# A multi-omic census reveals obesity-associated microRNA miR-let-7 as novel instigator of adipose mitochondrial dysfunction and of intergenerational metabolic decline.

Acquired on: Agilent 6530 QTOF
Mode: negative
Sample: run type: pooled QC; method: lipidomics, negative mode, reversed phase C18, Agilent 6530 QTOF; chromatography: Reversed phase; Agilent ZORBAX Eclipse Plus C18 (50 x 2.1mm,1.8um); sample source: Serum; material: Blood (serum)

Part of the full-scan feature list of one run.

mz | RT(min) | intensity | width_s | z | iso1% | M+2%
174.000 | 10.99 | 1.1e3 | 4 | - | - | -
511.017 | 10.99 | 9.2e2 | 13 | - | - | -
335.035 | 11.00 | 1.3e3 | 20 | - | - | -
956.973 | 11.00 | 1.0e3 | 4 | - | - | -
282.251 | 11.00 | 9.5e2 | 18 | - | - | -
223.183 | 11.00 | 1.1e3 | 2 | - | - | -
174.003 | 11.00 | 8.5e2 | 7 | - | - | -
531.004 | 11.01 | 1.2e3 | 18 | - | - | -
98.940 | 11.02 | 1.2e3 | 16 | - | - | -
447.025 | 11.02 | 1.2e3 | 4 | - | - | -
389.029 | 11.02 | 1.0e3 | 4 | - | - | -
499.032 | 11.02 | 8.9e2 | 12 | - | - | -
307.027 | 11.02 | 1.2e3 | 6 | - | - | -
203.030 | 11.02 | 1.0e3 | 3 | - | - | -
731.014 | 11.02 | 1.1e3 | 14 | - | - | -
225.022 | 11.02 | 1.0e3 | 3 | - | - | -
560.993 | 11.02 | 9.0e2 | 5 | - | - | -
160.976 | 11.03 | 1.4e3 | 43 | - | - | -
319.231 | 11.03 | 9.4e2 | 15 | - | - | -
389.292 | 11.03 | 8.4e2 | 4 | - | - | -
642.996 | 11.03 | 1.0e3 | 14 | - | - | -
307.999 | 11.03 | 9.1e2 | 5 | - | - | -
438.968 | 11.04 | 1.2e3 | 35 | - | - | -
605.004 | 11.04 | 8.4e2 | 13 | - | - | -
478.990 | 11.04 | 8.2e2 | 3 | - | - | -
613.005 | 11.04 | 1.3e3 | 26 | - | - | -
777.008 | 11.04 | 8.4e2 | 24 | - | - | -
283.032 | 11.05 | 1.7e3 | 6 | - | - | -
567.009 | 11.05 | 1.4e3 | 62 | - | - | -
155.006 | 11.05 | 1.4e3 | 2 | - | - | -
449.006 | 11.05 | 1.1e3 | 6 | - | - | -
197.963 | 11.05 | 9.6e2 | 3 | - | - | -
240.095 | 11.05 | 9.3e2 | 3 | - | - | -
181.072 | 11.05 | 8.6e2 | 3 | - | - | -
383.174 | 11.05 | 9.7e2 | 6 | - | - | -
374.998 | 11.05 | 1.0e3 | 1 | - | - | -
375.180 | 11.06 | 8.5e2 | 5 | - | - | -
383.178 | 11.06 | 8.3e2 | 3 | - | - | -
221.001 | 11.06 | 8.2e2 | 5 | - | - | -
389.290 | 11.07 | 1.1e3 | 5 | - | - | -
159.077 | 11.07 | 1.4e3 | 3 | - | - | -
447.033 | 11.07 | 1.3e3 | 1 | - | - | -
325.181 | 11.07 | 1.1e3 | 5 | - | - | -
520.965 | 11.08 | 1.3e3 | 3 | - | - | -
288.018 | 11.08 | 1.2e3 | 1 | - | - | -
225.020 | 11.08 | 9.1e2 | 2 | - | - | -
684.975 | 11.08 | 8.9e2 | 9 | - | - | -
179.059 | 11.08 | 8.3e2 | 5 | - | - | -
307.026 | 11.08 | 9.7e2 | 5 | - | - | -
358.999 | 11.09 | 9.7e2 | 4 | - | - | -
130.945 | 11.09 | 9.2e2 | 26 | - | - | -
283.029 | 11.09 | 1.6e3 | 1 | - | - | -
409.310 | 11.09 | 1.4e3 | 68 | - | - | -
100.998 | 11.09 | 1.2e3 | 6 | - | - | -
757.025 | 11.09 | 9.1e2 | 30 | - | - | -
390.003 | 11.10 | 8.7e2 | 11 | - | - | -
365.028 | 11.10 | 1.2e3 | 10 | - | - | -
421.157 | 11.11 | 1.4e3 | 26 | - | - | -
197.051 | 11.11 | 1.3e3 | 3 | - | - | -
531.468 | 11.11 | 1.0e3 | 23 | - | - | -
203.031 | 11.11 | 9.3e2 | 2 | - | - | -
423.136 | 11.11 | 8.7e2 | 3 | - | - | -
179.057 | 11.11 | 8.7e2 | 6 | - | - | -
319.230 | 11.11 | 1.2e3 | 12 | - | - | -
181.070 | 11.12 | 1.0e3 | 7 | - | - | -
139.005 | 11.12 | 8.7e2 | 7 | - | - | -
253.034 | 11.12 | 1.0e3 | 2 | - | - | -
983.004 | 11.12 | 1.0e3 | 18 | - | - | -
341.112 | 11.12 | 9.6e2 | 5 | - | - | -
225.025 | 11.12 | 9.5e2 | 6 | - | - | -
146.970 | 11.12 | 8.5e2 | 12 | - | - | -
478.988 | 11.12 | 8.2e2 | 3 | - | - | -
530.999 | 11.12 | 9.5e2 | 3 | - | - | -
499.041 | 11.12 | 9.0e2 | 2 | - | - | -
240.978 | 11.12 | 9.0e2 | 4 | - | - | -
367.357 | 11.13 | 9.1e2 | 9 | - | - | -
101.018 | 11.13 | 9.0e2 | 13 | - | - | -
397.228 | 11.13 | 8.6e2 | 10 | - | - | -
288.013 | 11.13 | 1.5e3 | 4 | - | - | -
217.123 | 11.13 | 1.2e3 | 1 | - | - | -
529.022 | 11.13 | 9.8e2 | 6 | - | - | -
283.033 | 11.14 | 2.0e3 | 13 | - | - | -
309.174 | 11.14 | 1.7e3 | 18 | - | - | -
387.187 | 11.14 | 1.3e3 | 1 | - | - | -
775.612 | 11.14 | 1.2e3 | 44 | - | - | -
307.029 | 11.14 | 9.2e2 | 6 | - | - | -
240.095 | 11.14 | 9.0e2 | 6 | - | - | -
441.002 | 11.14 | 8.2e2 | 4 | - | - | -
283.030 | 11.14 | 1.7e3 | 5 | - | - | -
325.184 | 11.14 | 1.4e3 | 18 | - | - | -
209.005 | 11.14 | 1.4e3 | 27 | - | - | -
675.023 | 11.14 | 9.9e2 | 56 | - | - | -
446.204 | 11.15 | 1.4e3 | 25 | - | - | -
383.169 | 11.15 | 1.1e3 | 3 | - | - | -
375.178 | 11.15 | 1.0e3 | 21 | - | - | -
504.999 | 11.15 | 9.7e2 | 12 | - | - | -
284.268 | 11.15 | 8.6e2 | 16 | - | - | -
389.290 | 11.15 | 1.0e3 | 39 | - | - | -
241.216 | 11.15 | 9.0e2 | 10 | - | - | -
340.126 | 11.16 | 9.4e2 | 15 | - | - | -
356.964 | 11.16 | 8.3e2 | 4 | - | - | -
473.399 | 11.18 | 1.8e3 | 40 | - | - | -
121.031 | 11.18 | 1.6e3 | 24 | - | - | -
339.202 | 11.18 | 1.1e3 | 6 | - | - | -
611.310 | 11.18 | 1.1e3 | 18 | - | - | -
134.047 | 11.18 | 1.0e3 | 14 | - | - | -
301.008 | 11.18 | 8.6e2 | 7 | - | - | -
284.265 | 11.18 | 9.3e2 | 4 | - | - | -
389.999 | 11.18 | 8.4e2 | 6 | - | - | -
376.101 | 11.19 | 1.5e3 | 19 | - | - | -
358.999 | 11.19 | 1.0e3 | 4 | - | - | -
221.003 | 11.19 | 9.5e2 | 4 | - | - | -
155.029 | 11.19 | 9.4e2 | 3 | - | - | -
465.018 | 11.19 | 8.8e2 | 3 | - | - | -
337.231 | 11.19 | 1.3e3 | 12 | - | - | -
531.006 | 11.19 | 9.6e2 | 5 | - | - | -
367.360 | 11.20 | 9.8e2 | 5 | - | - | -
306.217 | 11.20 | 9.1e2 | 5 | - | - | -
560.991 | 11.20 | 8.4e2 | 10 | - | - | -
240.979 | 11.20 | 1.0e3 | 3 | - | - | -
772.998 | 11.20 | 9.4e2 | 32 | - | - | -
138.020 | 11.20 | 9.3e2 | 3 | - | - | -
487.305 | 11.20 | 8.6e2 | 15 | - | - | -
363.249 | 11.21 | 1.2e3 | 20 | - | - | -
531.000 | 11.21 | 1.1e3 | 2 | - | - | -
374.994 | 11.21 | 1.3e3 | 59 | - | - | -
282.252 | 11.21 | 1.3e3 | 19 | - | - | -
449.005 | 11.21 | 1.2e3 | 6 | - | - | -
390.004 | 11.21 | 9.1e2 | 11 | - | - | -
663.028 | 11.21 | 9.0e2 | 2 | - | - | -
256.236 | 11.22 | 1.7e3 | 24 | - | - | -
98.940 | 11.22 | 9.8e2 | 13 | - | - | -
400.146 | 11.22 | 1.5e3 | 38 | - | - | -
955.025 | 11.22 | 9.4e2 | 27 | - | - | -
282.975 | 11.22 | 9.0e2 | 20 | - | - | -
240.099 | 11.22 | 8.9e2 | 3 | - | - | -
447.031 | 11.23 | 1.4e3 | 11 | - | - | -
649.012 | 11.23 | 1.2e3 | 16 | - | - | -
181.070 | 11.23 | 9.5e2 | 1 | - | - | -
339.200 | 11.23 | 8.8e2 | 14 | - | - | -
288.027 | 11.23 | 1.3e3 | 2 | - | - | -
440.996 | 11.23 | 9.8e2 | 2 | - | - | -
297.083 | 11.24 | 8.5e2 | 6 | - | - | -
1037.010 | 11.24 | 8.3e2 | 10 | - | - | -
431.328 | 11.24 | 8.2e2 | 2 | - | - | -
353.204 | 11.24 | 1.3e3 | 21 | - | - | -
217.123 | 11.24 | 1.2e3 | 4 | - | - | -
365.028 | 11.25 | 1.2e3 | 2 | - | - | -
581.035 | 11.25 | 9.5e2 | 2 | - | - | -
101.018 | 11.25 | 8.9e2 | 1 | - | - | -
423.135 | 11.25 | 8.8e2 | 7 | - | - | -
197.049 | 11.26 | 1.7e3 | 34 | - | - | -
297.086 | 11.26 | 8.5e2 | 4 | - | - | -
311.169 | 11.27 | 1.5e3 | 38 | - | - | -
446.202 | 11.27 | 1.4e3 | 18 | - | - | -
227.201 | 11.27 | 1.1e3 | 29 | - | - | -
511.350 | 11.27 | 1.2e3 | 22 | - | - | -
499.033 | 11.27 | 8.3e2 | 4 | - | - | -
321.000 | 11.28 | 1.7e3 | 29 | - | - | -
466.309 | 11.28 | 1.5e3 | 51 | - | - | -
389.030 | 11.28 | 1.3e3 | 16 | - | - | -
580.395 | 11.28 | 1.1e3 | 36 | - | - | -
520.971 | 11.28 | 9.9e2 | 6 | - | - | -
397.226 | 11.28 | 9.2e2 | 9 | - | - | -
724.997 | 11.28 | 8.2e2 | 12 | - | - | -
276.993 | 11.29 | 1.3e3 | 6 | - | - | -
59.098 | 11.29 | 1.3e3 | 6 | - | - | -
365.029 | 11.29 | 1.2e3 | 2 | - | - | -
467.306 | 11.29 | 1.2e3 | 19 | - | - | -
504.999 | 11.29 | 1.1e3 | 6 | - | - | -
449.010 | 11.29 | 8.6e2 | 4 | - | - | -
447.024 | 11.30 | 1.4e3 | 4 | - | - | -
383.174 | 11.30 | 1.1e3 | 22 | 1 | 40 | -
101.017 | 11.30 | 9.0e2 | 3 | - | - | -
757.032 | 11.30 | 8.6e2 | 1 | - | - | -
288.015 | 11.30 | 1.3e3 | 2 | - | - | -
217.122 | 11.30 | 1.3e3 | 4 | - | - | -
253.030 | 11.30 | 1.2e3 | 10 | - | - | -
309.175 | 11.31 | 1.6e3 | 15 | - | - | -
520.968 | 11.31 | 1.1e3 | 9 | - | - | -
198.975 | 11.31 | 1.1e3 | 18 | - | - | -
240.977 | 11.31 | 9.9e2 | 5 | - | - | -
225.022 | 11.31 | 9.7e2 | 10 | - | - | -
478.988 | 11.31 | 9.2e2 | 21 | - | - | -
387.188 | 11.31 | 1.3e3 | 3 | - | - | -
341.110 | 11.31 | 1.1e3 | 10 | - | - | -
319.231 | 11.31 | 1.4e3 | 12 | - | - | -
364.978 | 11.31 | 1.3e3 | 22 | - | - | -
269.247 | 11.32 | 1.1e3 | 6 | - | - | -
695.006 | 11.32 | 1.1e3 | 50 | - | - | -
469.206 | 11.32 | 9.6e2 | 4 | - | - | -
220.998 | 11.32 | 9.6e2 | 7 | - | - | -
155.001 | 11.32 | 1.8e3 | 5 | - | - | -
703.009 | 11.32 | 1.5e3 | 3 | - | - | -
279.232 | 11.33 | 1.8e3 | 21 | - | - | -
203.032 | 11.33 | 9.5e2 | 4 | - | - | -
155.028 | 11.33 | 9.1e2 | 3 | - | - | -
113.989 | 11.33 | 9.0e2 | 20 | - | - | -
530.999 | 11.33 | 9.3e2 | 6 | - | - | -
276.992 | 11.34 | 1.4e3 | 13 | - | - | -
248.961 | 11.34 | 1.3e3 | 7 | - | - | -
223.180 | 11.34 | 1.1e3 | 2 | - | - | -
472.004 | 11.34 | 8.4e2 | 14 | - | - | -
288.021 | 11.34 | 1.4e3 | 2 | - | - | -
159.076 | 11.35 | 1.3e3 | 4 | - | - | -
487.302 | 11.35 | 9.0e2 | 3 | - | - | -
225.997 | 11.35 | 8.8e2 | 5 | - | - | -
611.311 | 11.36 | 1.0e3 | 16 | - | - | -
687.004 | 11.36 | 8.8e2 | 33 | - | - | -
403.117 | 11.36 | 8.4e2 | 4 | - | - | -
365.030 | 11.37 | 1.4e3 | 5 | - | - | -
101.019 | 11.37 | 9.1e2 | 3 | - | - | -
282.253 | 11.37 | 9.2e2 | 7 | - | - | -
605.001 | 11.37 | 9.1e2 | 17 | - | - | -
179.058 | 11.38 | 1.2e3 | 4 | - | - | -
382.013 | 11.38 | 1.8e3 | 141 | - | - | -
113.072 | 11.38 | 1.3e3 | 5 | - | - | -
101.000 | 11.38 | 1.2e3 | 4 | - | - | -
531.006 | 11.38 | 9.1e2 | 3 | - | - | -
59.099 | 11.39 | 1.3e3 | 3 | - | - | -
441.001 | 11.39 | 8.8e2 | 4 | - | - | -
447.027 | 11.39 | 1.4e3 | 2 | - | - | -
240.097 | 11.39 | 1.2e3 | 3 | - | - | -
527.446 | 11.39 | 1.1e3 | 19 | 1 | 51 | -
471.028 | 11.39 | 8.4e2 | 6 | - | - | -
438.967 | 11.40 | 1.0e3 | 7 | - | - | -
307.998 | 11.40 | 8.7e2 | 4 | - | - | -
423.134 | 11.40 | 8.2e2 | 3 | - | - | -
160.976 | 11.40 | 1.4e3 | 16 | - | - | -
364.977 | 11.40 | 9.4e2 | 9 | - | - | -
212.102 | 11.40 | 9.1e2 | 1 | - | - | -
253.033 | 11.41 | 9.7e2 | 3 | - | - | -
417.036 | 11.41 | 1.3e3 | 35 | - | - | -
359.000 | 11.41 | 1.0e3 | 2 | - | - | -
225.026 | 11.41 | 9.2e2 | 2 | - | - | -
523.001 | 11.41 | 9.7e2 | 25 | - | - | -
957.971 | 11.42 | 1.7e3 | 200 | - | - | -
390.001 | 11.42 | 1.1e3 | 4 | - | - | -
554.007 | 11.42 | 8.7e2 | 4 | - | - | -
283.030 | 11.43 | 1.6e3 | 3 | - | - | -
389.031 | 11.43 | 1.1e3 | 10 | - | - | -
159.110 | 11.43 | 9.1e2 | 7 | - | - | -
511.016 | 11.43 | 8.6e2 | 27 | - | - | -
305.164 | 11.43 | 1.6e3 | 4 | - | - | -
217.124 | 11.43 | 1.3e3 | 5 | - | - | -
248.961 | 11.43 | 1.2e3 | 8 | - | - | -
421.159 | 11.44 | 1.3e3 | 5 | - | - | -
358.994 | 11.44 | 1.2e3 | 7 | - | - | -
449.002 | 11.44 | 1.1e3 | 6 | - | - | -
325.184 | 11.44 | 1.1e3 | 11 | - | - | -
766.982 | 11.45 | 1.1e3 | 49 | - | - | -
447.022 | 11.45 | 1.4e3 | 4 | - | - | -
221.000 | 11.45 | 1.0e3 | 4 | - | - | -
219.007 | 11.45 | 8.9e2 | 8 | - | - | -
256.233 | 11.45 | 8.8e2 | 2 | - | - | -
390.007 | 11.45 | 8.4e2 | 1 | - | - | -
307.026 | 11.46 | 1.1e3 | 6 | - | - | -
365.031 | 11.46 | 1.1e3 | 4 | - | - | -
469.206 | 11.46 | 1.1e3 | 6 | - | - | -
98.940 | 11.46 | 9.2e2 | 7 | - | - | -
757.026 | 11.46 | 1.0e3 | 21 | - | - | -
482.152 | 11.46 | 9.6e2 | 10 | - | - | -
113.073 | 11.47 | 1.3e3 | 7 | - | - | -
179.057 | 11.47 | 9.9e2 | 14 | - | - | -
225.022 | 11.47 | 9.0e2 | 1 | - | - | -
155.004 | 11.47 | 1.8e3 | 2 | - | - | -
613.006 | 11.47 | 1.1e3 | 9 | - | - | -
421.152 | 11.47 | 1.1e3 | 2 | - | - | -
523.001 | 11.47 | 1.0e3 | 11 | - | - | -
423.138 | 11.47 | 8.5e2 | 4 | - | - | -
101.000 | 11.48 | 1.3e3 | 2 | - | - | -
276.994 | 11.48 | 1.2e3 | 3 | - | - | -
256.236 | 11.48 | 1.2e3 | 6 | - | - | -
253.030 | 11.48 | 1.1e3 | 3 | - | - | -
553.030 | 11.48 | 9.6e2 | 11 | - | - | -
155.028 | 11.48 | 9.5e2 | 2 | - | - | -
376.102 | 11.48 | 1.1e3 | 8 | - | - | -
359.000 | 11.48 | 9.8e2 | 2 | - | - | -
675.022 | 11.48 | 9.6e2 | 4 | - | - | -
485.007 | 11.49 | 1.7e3 | 21 | - | - | -
456.997 | 11.49 | 1.6e3 | 31 | - | - | -
520.968 | 11.49 | 9.7e2 | 6 | - | - | -
531.007 | 11.50 | 8.9e2 | 6 | - | - | -
642.996 | 11.50 | 8.5e2 | 19 | - | - | -
159.076 | 11.50 | 1.4e3 | 5 | - | - | -
282.252 | 11.50 | 1.0e3 | 15 | - | - | -
220.998 | 11.51 | 1.1e3 | 3 | - | - | -
223.181 | 11.51 | 1.1e3 | 2 | - | - | -
421.157 | 11.51 | 1.0e3 | 4 | - | - | -
337.231 | 11.51 | 9.2e2 | 12 | - | - | -
240.099 | 11.53 | 1.0e3 | 7 | - | - | -
389.029 | 11.53 | 1.2e3 | 4 | - | - | -
511.351 | 11.53 | 1.0e3 | 2 | - | - | -
446.206 | 11.53 | 9.8e2 | 4 | - | - | -
269.247 | 11.53 | 8.4e2 | 4 | - | - | -
440.994 | 11.53 | 9.4e2 | 3 | - | - | -
287.993 | 11.54 | 1.3e3 | 4 | - | - | -
59.098 | 11.54 | 1.3e3 | 5 | - | - | -
643.000 | 11.54 | 9.9e2 | 3 | - | - | -
240.982 | 11.54 | 9.9e2 | 3 | - | - | -
150.998 | 11.54 | 9.2e2 | 4 | - | - | -
309.173 | 11.54 | 1.3e3 | 2 | - | - | -
203.031 | 11.54 | 9.2e2 | 10 | - | - | -
529.018 | 11.54 | 8.9e2 | 2 | - | - | -
159.077 | 11.55 | 1.4e3 | 3 | - | - | -
531.001 | 11.55 | 9.6e2 | 5 | - | - | -
724.997 | 11.55 | 9.5e2 | 31 | - | - | -
581.035 | 11.55 | 8.5e2 | 6 | - | - | -
265.150 | 11.55 | 1.9e3 | 2 | - | - | -
276.992 | 11.55 | 1.5e3 | 9 | - | - | -
307.028 | 11.55 | 1.0e3 | 7 | - | - | -
309.175 | 11.56 | 1.4e3 | 4 | - | - | -
100.999 | 11.56 | 1.3e3 | 4 | - | - | -
383.172 | 11.56 | 1.2e3 | 2 | - | - | -
376.101 | 11.56 | 1.1e3 | 5 | - | - | -
449.011 | 11.56 | 8.4e2 | 4 | - | - | -
471.029 | 11.56 | 9.9e2 | 7 | - | - | -
387.184 | 11.57 | 1.4e3 | 2 | - | - | -
504.999 | 11.57 | 1.2e3 | 23 | - | - | -
155.002 | 11.57 | 1.5e3 | 8 | - | - | -
300.010 | 11.58 | 1.9e3 | 44 | - | - | -
283.033 | 11.58 | 1.6e3 | 9 | - | - | -
446.202 | 11.58 | 1.1e3 | 12 | - | - | -
282.974 | 11.58 | 1.0e3 | 4 | - | - | -
531.468 | 11.58 | 8.7e2 | 12 | - | - | -
487.306 | 11.58 | 8.6e2 | 11 | - | - | -
447.025 | 11.58 | 1.3e3 | 7 | - | - | -
397.227 | 11.58 | 9.4e2 | 4 | - | - | -
687.009 | 11.58 | 9.0e2 | 5 | - | - | -
209.005 | 11.59 | 1.3e3 | 9 | - | - | -
121.031 | 11.59 | 1.3e3 | 30 | - | - | -
256.237 | 11.59 | 1.0e3 | 6 | - | - | -
469.200 | 11.59 | 1.0e3 | 3 | - | - | -
449.002 | 11.59 | 1.0e3 | 2 | - | - | -
359.001 | 11.59 | 1.0e3 | 3 | - | - | -
240.981 | 11.59 | 1.0e3 | 3 | - | - | -
745.022 | 11.59 | 8.7e2 | 3 | - | - | -
472.005 | 11.59 | 8.4e2 | 8 | - | - | -
319.231 | 11.59 | 1.1e3 | 11 | - | - | -
203.029 | 11.59 | 1.0e3 | 4 | - | - | -
686.999 | 11.59 | 8.2e2 | 4 | - | - | -
279.232 | 11.60 | 1.4e3 | 9 | - | - | -
383.177 | 11.60 | 1.1e3 | 7 | - | - | -
421.155 | 11.60 | 9.5e2 | 1 | - | - | -
649.011 | 11.60 | 1.6e3 | 34 | - | - | -
356.966 | 11.60 | 8.8e2 | 19 | - | - | -
642.991 | 11.60 | 1.1e3 | 7 | - | - | -
253.033 | 11.60 | 1.1e3 | 2 | - | - | -
695.009 | 11.60 | 1.1e3 | 8 | - | - | -
440.999 | 11.60 | 1.1e3 | 14 | - | - | -
785.007 | 11.61 | 1.6e3 | 64 | - | - | -
155.028 | 11.61 | 1.1e3 | 4 | - | - | -
198.975 | 11.61 | 1.1e3 | 24 | - | - | -
446.978 | 11.61 | 9.8e2 | 2 | - | - | -
134.047 | 11.61 | 9.6e2 | 9 | - | - | -
482.150 | 11.61 | 8.8e2 | 12 | - | - | -
227.200 | 11.61 | 8.6e2 | 5 | - | - | -
546.015 | 11.62 | 1.4e3 | 4 | - | - | -
365.029 | 11.62 | 1.4e3 | 11 | - | - | -
421.160 | 11.62 | 9.4e2 | 4 | - | - | -
113.073 | 11.62 | 1.2e3 | 2 | - | - | -
238.996 | 11.62 | 8.9e2 | 5 | - | - | -
283.032 | 11.63 | 1.8e3 | 8 | - | - | -
240.096 | 11.63 | 9.6e2 | 7 | - | - | -
220.999 | 11.63 | 9.6e2 | 7 | - | - | -
520.970 | 11.63 | 1.2e3 | 5 | - | - | -
240.979 | 11.63 | 1.2e3 | 19 | - | - | -
593.020 | 11.63 | 1.1e3 | 52 | - | - | -
613.005 | 11.64 | 1.1e3 | 7 | - | - | -
285.181 | 11.64 | 2.0e3 | 4 | - | - | -
341.109 | 11.64 | 1.4e3 | 15 | - | - | -
309.178 | 11.64 | 1.1e3 | 3 | - | - | -
522.996 | 11.64 | 8.9e2 | 1 | - | - | -
325.181 | 11.64 | 8.5e2 | 6 | - | - | -
217.123 | 11.65 | 1.3e3 | 7 | - | - | -
248.962 | 11.65 | 1.1e3 | 10 | - | - | -
225.023 | 11.65 | 1.1e3 | 8 | - | - | -
766.975 | 11.65 | 8.6e2 | 3 | - | - | -
356.963 | 11.65 | 8.5e2 | 3 | - | - | -
300.012 | 11.65 | 1.4e3 | 3 | - | - | -
387.187 | 11.65 | 1.3e3 | 2 | - | - | -
282.251 | 11.65 | 9.0e2 | 7 | - | - | -
203.031 | 11.65 | 8.5e2 | 11 | - | - | -
256.235 | 11.65 | 1.1e3 | 3 | - | - | -
100.999 | 11.66 | 1.2e3 | 3 | - | - | -
335.034 | 11.66 | 1.5e3 | 24 | - | - | -
358.996 | 11.66 | 1.1e3 | 11 | - | - | -
253.034 | 11.66 | 9.1e2 | 2 | - | - | -
59.098 | 11.67 | 1.3e3 | 5 | - | - | -
1037.014 | 11.67 | 9.9e2 | 36 | - | - | -
319.231 | 11.67 | 9.2e2 | 14 | - | - | -
440.994 | 11.67 | 1.1e3 | 7 | - | - | -
529.017 | 11.67 | 8.5e2 | 1 | - | - | -
134.048 | 11.67 | 8.2e2 | 5 | - | - | -
279.232 | 11.68 | 1.1e3 | 5 | - | - | -
311.167 | 11.68 | 1.0e3 | 11 | - | - | -
341.114 | 11.68 | 9.1e2 | 3 | - | - | -
642.997 | 11.68 | 9.0e2 | 3 | - | - | -
309.173 | 11.68 | 1.1e3 | 8 | - | - | -
553.031 | 11.69 | 1.0e3 | 14 | - | - | -
